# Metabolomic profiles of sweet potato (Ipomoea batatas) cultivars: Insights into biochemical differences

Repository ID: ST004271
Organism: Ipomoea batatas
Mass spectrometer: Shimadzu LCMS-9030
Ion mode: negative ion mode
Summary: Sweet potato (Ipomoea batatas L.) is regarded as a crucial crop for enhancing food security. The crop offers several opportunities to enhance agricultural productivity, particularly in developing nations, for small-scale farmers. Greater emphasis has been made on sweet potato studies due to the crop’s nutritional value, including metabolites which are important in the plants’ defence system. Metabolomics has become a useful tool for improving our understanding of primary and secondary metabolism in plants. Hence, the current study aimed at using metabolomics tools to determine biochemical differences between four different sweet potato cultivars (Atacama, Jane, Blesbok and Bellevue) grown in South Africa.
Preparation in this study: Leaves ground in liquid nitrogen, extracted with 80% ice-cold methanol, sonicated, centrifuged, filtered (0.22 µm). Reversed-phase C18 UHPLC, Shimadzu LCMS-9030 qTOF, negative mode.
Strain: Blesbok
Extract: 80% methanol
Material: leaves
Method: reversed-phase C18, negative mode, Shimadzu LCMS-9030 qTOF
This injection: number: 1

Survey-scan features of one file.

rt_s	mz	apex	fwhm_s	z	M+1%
463	582.8603	9.9e2	5	-	-
463	481.1918	1.7e3	2	-	-
463	483.8415	1.5e3	2	-	-
463	583.0930	1.2e3	3	3	110
463	583.0309	9.8e2	3	-	-
463	485.1475	1.1e3	4	-	-
463	482.0128	1.0e3	2	-	-
463	482.3865	3.6e3	1	-	-
463	555.1821	3.5e3	2	-	-
463	581.6582	1.2e3	2	-	-
463	483.5443	1.2e3	7	-	-
464	709.4834	3.0e3	27	-	-
464	582.4111	1.4e3	2	-	-
464	659.2616	1.3e3	9	-	-
464	484.0107	1.3e3	4	-	-
464	582.9405	9.2e2	8	-	-
464	481.6611	1.2e3	3	-	-
464	665.2926	1.0e3	3	-	-
464	581.8745	9.3e2	1	-	-
464	482.3693	1.3e3	2	-	-
464	535.3861	1.3e3	7	-	-
464	556.0931	9.9e2	1	-	-
464	481.7840	1.6e3	1	-	-
464	582.0267	1.4e3	2	-	-
464	483.6213	1.0e3	4	-	-
464	481.4391	9.5e2	3	-	-
465	615.2928	1.6e3	4	-	-
465	483.4849	1.1e3	2	-	-
465	582.9085	9.6e2	4	-	-
465	481.8385	9.1e2	2	-	-
465	582.1486	1.5e3	4	-	-
465	581.9715	1.3e3	3	-	-
465	556.4174	1.1e3	1	-	-
465	582.7709	9.8e2	3	-	-
465	484.0933	9.6e2	1	-	-
465	447.3777	2.3e3	1	-	-
465	581.7308	1.2e3	3	-	-
465	581.5887	1.1e3	3	-	-
465	581.5541	1.1e3	5	-	-
465	447.4886	1.0e3	1	-	-
465	607.2580	2.3e3	4	1	51
465	483.5721	1.9e3	9	-	-
465	484.8200	1.1e3	2	-	-
465	555.4346	1.1e3	2	-	-
465	483.6511	1.0e3	4	3	71
465	409.2366	2.7e3	15	-	-
465	548.4205	9.4e2	2	-	-
466	582.0456	1.1e3	2	-	-
466	581.5320	1.1e3	2	-	-
466	549.3112	2.9e3	10	1	23
466	483.5077	1.5e3	2	-	-
466	582.4503	1.4e3	1	-	-
466	483.7775	1.3e3	2	-	-
466	582.5715	1.0e3	3	-	-
466	447.4969	2.3e3	1	-	-
466	447.5667	2.0e3	1	-	-
466	954.5201	2.0e3	12	-	-
466	582.4202	1.9e3	2	-	-
466	448.1324	1.6e3	1	-	-
467	951.5007	2.3e3	6	-	-
467	481.3619	1.3e3	8	-	-
467	484.7957	1.1e3	1	-	-
467	647.2312	2.4e3	9	1	48
467	547.4069	1.1e3	2	-	-
467	484.3711	9.7e2	3	-	-
467	483.8453	9.5e2	1	-	-
467	337.2060	2.0e3	6	-	-
467	929.5192	1.7e3	5	1	53
467	449.1422	1.4e3	2	-	-
467	932.5383	1.3e3	10	-	-
467	483.8140	9.6e2	3	-	-
467	481.3745	2.1e3	1	-	-
467	583.4350	9.9e2	2	-	-
467	581.4150	1.4e3	4	-	-
467	484.4062	1.3e3	2	-	-
467	952.5047	1.2e3	6	-	-
467	581.9036	1.0e3	2	-	-
467	548.0943	9.3e2	3	-	-
468	931.5340	2.6e3	12	-	-
468	484.1700	9.4e2	3	-	-
468	883.5131	1.6e3	7	-	-
468	445.3272	1.6e3	2	-	-
468	547.4231	2.0e3	2	-	-
468	582.0805	1.0e3	2	3	148
468	995.5663	1.8e3	8	-	-
469	445.4692	1.3e3	2	-	-
469	448.8229	3.4e3	19	-	-
469	895.6910	1.5e3	2	-	-
469	449.9611	9.6e2	2	-	-
469	384.1620	9.2e2	5	-	-
469	445.0052	9.1e2	2	-	-
469	421.3580	3.8e3	2	-	-
469	546.1800	2.6e3	12	-	-
469	587.1713	1.5e3	18	-	-
469	445.5957	1.2e3	3	-	-
469	445.5375	1.1e3	1	-	-
469	578.2195	9.7e2	10	-	-
469	448.8871	2.5e3	19	-	-
469	978.4367	2.2e3	9	1	72
469	484.3909	1.3e3	1	-	-
469	445.6130	1.2e3	2	-	-
469	996.5694	9.3e2	7	-	-
470	355.1587	2.2e3	4	1	34
470	445.3395	1.8e3	2	3	54
470	447.0984	1.7e3	3	-	-
470	985.4829	1.4e3	18	-	-
470	601.1868	2.0e3	24	1	58
470	594.3963	1.2e3	3	1	52
470	548.4195	1.0e3	2	-	-
470	548.7994	9.9e2	4	-	-
470	448.5403	3.7e3	19	-	-
470	551.1798	1.2e3	16	-	-
470	450.5651	1.2e3	13	-	-
470	567.2109	1.1e3	13	-	-
470	449.4571	1.0e3	10	-	-
470	448.6452	3.9e3	12	-	-
470	449.1196	3.6e3	18	-	-
470	449.6016	2.3e3	5	-	-
470	581.1326	1.1e3	3	-	-
470	589.1813	1.0e3	6	-	-
470	445.9950	9.2e2	2	-	-
471	374.1326	2.2e3	5	-	-
471	895.6589	1.7e3	5	1	76
471	447.0659	1.2e3	3	-	-
471	421.4445	1.2e3	2	-	-
471	449.6619	2.9e3	18	-	-
471	422.3452	1.9e3	2	-	-
471	421.4565	9.8e2	4	-	-
471	449.0554	2.7e3	18	-	-
471	615.1663	1.5e3	13	-	-
471	448.9387	1.5e3	8	-	-
471	444.9464	1.0e3	1	-	-
471	450.6437	9.5e2	21	-	-
471	449.9772	9.3e2	7	-	-
471	449.5668	2.0e3	17	-	-
471	421.3341	1.5e3	12	-	-
471	449.8308	1.3e3	13	-	-
471	582.1425	9.6e2	2	-	-
472	448.9914	2.1e3	20	-	-
472	449.5171	1.8e3	20	-	-
472	563.1731	1.5e3	13	-	-
472	450.6169	1.1e3	19	-	-
472	445.8106	1.0e3	2	-	-
472	447.9437	3.6e3	12	-	-
472	896.6766	1.6e3	3	-	-
472	447.0443	1.5e3	4	-	-
472	449.7576	1.3e3	7	-	-
472	444.6344	1.0e3	2	-	-
472	547.4047	9.9e2	6	-	-
472	446.1775	1.3e3	2	-	-
472	449.8615	1.2e3	8	3	75
472	451.0207	9.5e2	13	3	49
472	898.5222	2.0e3	10	-	-
472	450.0687	1.8e3	19	-	-
472	449.7782	1.5e3	9	-	-
472	445.3469	1.4e3	1	-	-
472	445.3107	1.4e3	2	-	-
472	653.3033	1.1e3	7	-	-
472	444.7260	1.1e3	2	-	-
473	448.5132	3.7e3	20	-	-
473	447.6388	3.0e3	15	-	-
473	445.8368	1.2e3	7	-	-
473	445.1127	1.1e3	3	-	-
473	450.5904	1.0e3	20	-	-
473	447.6201	3.6e3	6	-	-
473	449.8045	1.3e3	11	3	133
473	421.4303	9.9e2	5	-	-
473	449.5976	3.3e3	10	-	-
473	449.7150	2.3e3	12	-	-
473	449.5434	1.9e3	10	-	-
473	445.4687	1.6e3	2	-	-
473	446.9971	1.3e3	2	-	-
473	451.0538	9.4e2	21	2	86
473	450.0046	1.5e3	12	-	-
474	445.3625	1.4e3	1	3	62
474	564.1699	1.1e3	14	-	-
474	952.4239	1.1e3	7	-	-
474	448.9628	2.1e3	10	-	-
474	450.1711	1.1e3	20	-	-
474	547.8758	9.7e2	3	-	-
474	569.3008	9.6e2	4	-	-
474	920.5056	9.5e2	15	-	-
474	422.3409	2.2e3	2	-	-
474	448.4871	2.2e3	19	-	-
474	449.6309	2.2e3	21	-	-
474	445.1900	1.2e3	2	-	-
474	421.5593	1.2e3	2	-	-
474	449.9346	9.7e2	11	-	-
474	445.7348	9.5e2	2	-	-
474	185.0219	2.7e3	16	-	-
474	895.6817	2.4e3	1	-	-
474	446.6561	1.6e3	2	-	-
474	450.0355	1.5e3	20	-	-
475	448.8566	3.3e3	12	1	35
475	447.1272	2.2e3	4	-	-
475	448.4683	1.9e3	11	-	-
475	483.3790	1.3e3	4	-	-
475	421.6644	1.2e3	3	-	-
475	581.4156	1.0e3	4	-	-
475	444.9482	9.5e2	2	-	-
475	445.3011	9.4e2	1	-	-
475	447.1685	3.8e3	7	-	-
475	421.7119	1.8e3	1	-	-
475	546.2332	1.3e3	9	-	-
475	896.6628	1.3e3	1	-	-
475	422.7058	1.0e3	11	-	-
475	450.4699	9.2e2	11	-	-
475	445.7131	9.2e2	2	-	-
475	449.0218	2.4e3	20	-	-
475	447.0780	1.4e3	3	-	-
475	445.3316	1.1e3	2	-	-
475	279.3253	9.5e2	4	-	-
475	421.6184	9.1e2	3	-	-
475	479.2987	2.5e3	13	-	-
475	581.1798	1.5e3	2	-	-
475	450.5391	1.3e3	8	-	-
475	421.7874	1.3e3	2	-	-
475	445.1556	1.1e3	3	-	-
475	447.1779	3.3e3	2	-	-
475	509.2894	2.0e3	6	1	28
475	421.4455	1.3e3	3	-	-
476	445.8706	1.4e3	1	-	-
476	446.8915	1.3e3	3	-	-
476	421.7591	9.8e2	3	-	-
476	893.4896	1.7e3	25	-	-
476	483.4126	1.5e3	2	-	-
476	445.7753	1.4e3	2	-	-
476	445.7266	1.3e3	1	-	-
476	421.9158	1.1e3	3	-	-
476	422.3374	1.4e3	1	-	-
476	421.5743	1.1e3	2	-	-
476	422.1062	1.0e3	1	-	-
476	445.9072	9.4e2	2	-	-
477	449.3682	1.6e3	10	-	-
477	421.7802	1.4e3	2	-	-
477	421.8075	1.0e3	3	-	-
478	422.3623	2.6e3	5	-	-
478	421.5189	1.1e3	6	-	-
478	421.8981	1.4e3	3	-	-
478	582.1532	9.7e2	2	-	-
478	422.9245	9.1e2	1	-	-
478	959.5977	3.1e3	7	1	61
478	421.8317	1.0e3	2	-	-
479	599.3119	9.7e2	6	-	-
479	449.7480	1.6e3	2	-	-
479	448.4434	2.5e3	12	-	-
479	584.2303	1.1e3	2	-	-
479	445.3434	1.0e3	3	-	-
479	483.3790	1.3e3	2	-	-
480	505.2110	1.8e3	32	-	-
480	421.8784	1.4e3	4	-	-
480	381.1746	1.0e3	4	-	-
480	421.5023	1.6e3	1	-	-
480	548.0923	1.3e3	3	-	-
480	608.0945	1.1e3	14	-	-
480	583.2274	3.0e3	18	1	50
480	651.2154	9.4e2	16	-	-
480	446.1599	9.3e2	2	-	-
481	421.4449	1.8e3	2	-	-
481	449.7415	1.7e3	18	-	-
481	576.1790	1.0e3	16	-	-
481	572.1181	1.5e3	9	-	-
481	421.4372	1.4e3	2	-	-
481	447.6203	3.1e3	14	-	-
481	574.1162	1.0e3	8	-	-
481	421.6612	1.0e3	3	-	-
481	447.0131	9.4e2	1	-	-
481	588.1797	2.3e3	22	1	42
481	422.3305	1.1e3	4	-	-
481	489.2795	1.1e3	4	-	-
481	445.2996	9.8e2	4	-	-
481	421.5595	9.7e2	2	-	-
482	568.1506	3.4e3	20	-	-
482	448.4437	1.7e3	4	-	-
482	517.2460	1.2e3	29	-	-
482	421.8342	1.1e3	3	-	-
482	421.5838	1.0e3	3	2	49
482	445.5514	9.9e2	3	-	-
482	446.1388	9.1e2	3	-	-
482	883.5126	2.2e3	6	-	-
482	381.2321	1.8e3	7	-	-
482	447.0884	9.8e2	2	-	-
482	253.2176	9.2e2	8	-	-
482	448.0674	3.7e3	4	-	-
482	963.3822	1.2e3	9	-	-
482	931.5139	1.1e3	7	-	-
482	549.3031	9.7e2	1	-	-
482	449.7581	1.8e3	2	-	-
482	450.1035	1.8e3	20	-	-
482	445.4556	1.5e3	3	-	-
482	449.4885	1.2e3	5	-	-
482	421.8074	1.2e3	2	-	-
482	445.1134	1.1e3	1	-	-
482	610.0922	1.1e3	12	-	-
482	445.1638	9.8e2	2	-	-
482	349.2056	9.5e2	5	-	-
483	445.3748	1.3e3	3	-	-
483	884.5155	1.2e3	7	-	-
483	872.5071	1.1e3	8	-	-
483	445.0789	1.0e3	3	3	81
483	561.1940	2.7e3	7	-	-
483	531.1779	1.8e3	8	-	-
483	910.5330	1.8e3	5	1	47
483	449.9051	1.2e3	6	-	-
483	738.5090	1.5e3	12	1	47
483	447.4776	3.5e3	3	-	-
483	421.6697	1.8e3	5	-	-
483	449.1409	1.6e3	3	-	-
483	421.6192	1.0e3	4	-	-
483	421.8983	1.6e3	6	-	-
483	896.6633	1.5e3	3	-	-
483	562.1979	1.4e3	8	-	-
483	422.6083	1.3e3	11	-	-
484	422.9856	1.0e3	6	-	-
484	952.4214	9.7e2	9	1	59
484	422.3594	2.6e3	1	-	-
484	569.1537	1.6e3	11	-	-
484	422.6808	1.2e3	12	-	-
484	519.1680	1.3e3	8	-	-
484	422.1829	1.0e3	3	-	-
484	844.4849	3.0e3	7	1	32
484	421.7317	1.5e3	2	-	-
484	542.1355	1.3e3	12	-	-
484	445.0903	1.0e3	3	-	-
485	303.2004	2.2e3	10	-	-
485	421.8068	1.4e3	2	-	-
485	421.6975	1.7e3	2	-	-
485	422.1144	1.2e3	2	-	-
485	445.3656	1.1e3	3	-	-
485	447.6381	2.5e3	6	-	-
485	504.1598	1.7e3	7	1	41
485	551.1806	1.1e3	4	-	-
485	134.8943	1.9e3	18	-	-
485	422.0134	1.6e3	3	-	-
485	422.0458	1.3e3	3	-	-
485	461.3611	1.1e3	2	-	-
485	490.2553	1.1e3	2	-	-
486	424.2451	2.5e3	11	-	-
486	421.6132	1.7e3	1	-	-
486	421.8777	1.6e3	5	-	-
486	422.7327	1.4e3	10	-	-
486	422.4865	1.1e3	11	3	81
486	461.3886	1.1e3	2	-	-
486	421.7804	1.9e3	5	-	-
486	540.1367	2.6e3	12	1	42
486	422.1761	1.9e3	2	1	43
486	481.2230	1.8e3	7	1	46
486	421.6394	1.4e3	2	-	-
486	422.6322	1.3e3	12	-	-
486	421.5384	1.2e3	9	-	-
486	421.9939	1.2e3	2	-	-
486	893.4923	1.2e3	2	-	-
486	422.7043	1.2e3	7	-	-
486	422.7606	1.1e3	8	-	-
486	447.9924	2.1e3	2	-	-
486	422.4604	1.4e3	14	-	-
486	422.5630	1.4e3	13	3	81
486	421.8521	1.3e3	8	-	-
486	422.5353	1.2e3	12	-	-
486	422.5874	1.1e3	2	3	66
486	495.2740	9.9e2	12	-	-
487	479.2251	3.4e3	5	-	-
487	447.7766	3.3e3	3	-	-
487	490.2281	2.8e3	15	-	-
487	447.2043	2.2e3	2	-	-
487	421.8350	1.7e3	2	-	-
487	489.2557	1.5e3	3	-	-
487	421.5913	1.3e3	2	2	34
487	447.1934	2.0e3	2	-	-
487	421.7621	1.4e3	1	-	-
487	422.6590	1.3e3	7	-	-
487	447.5658	2.0e3	3	-	-
487	421.9411	1.8e3	1	-	-
487	959.4665	9.7e2	11	-	-
487	480.2270	1.6e3	5	-	-
487	447.7921	9.9e2	1	-	-
488	421.9143	1.5e3	1	-	-
488	422.7937	1.0e3	5	-	-
488	423.0484	9.9e2	6	-	-
488	421.4748	9.6e2	5	-	-
488	421.7464	9.3e2	4	-	-
488	421.8290	2.7e3	1	-	-
488	865.4634	2.6e3	10	1	45
488	422.1777	1.1e3	2	3	82
488	421.6849	9.2e2	2	-	-
488	562.1653	1.7e3	5	-	-
488	422.3526	3.2e3	2	-	-
488	421.6137	1.5e3	4	3	105
489	421.9875	9.2e2	4	-	-
489	421.7620	9.5e2	2	-	-
489	449.5988	1.0e3	3	-	-
490	422.3657	3.0e3	2	-	-
490	447.8865	2.0e3	2	-	-
490	448.0210	9.1e2	3	-	-
490	653.3028	3.0e3	9	1	38
490	691.1880	1.4e3	4	1	59
490	613.2446	1.9e3	8	1	60
490	421.8012	1.6e3	2	-	-
490	421.4774	1.3e3	2	-	-
491	659.2577	2.6e3	16	1	39
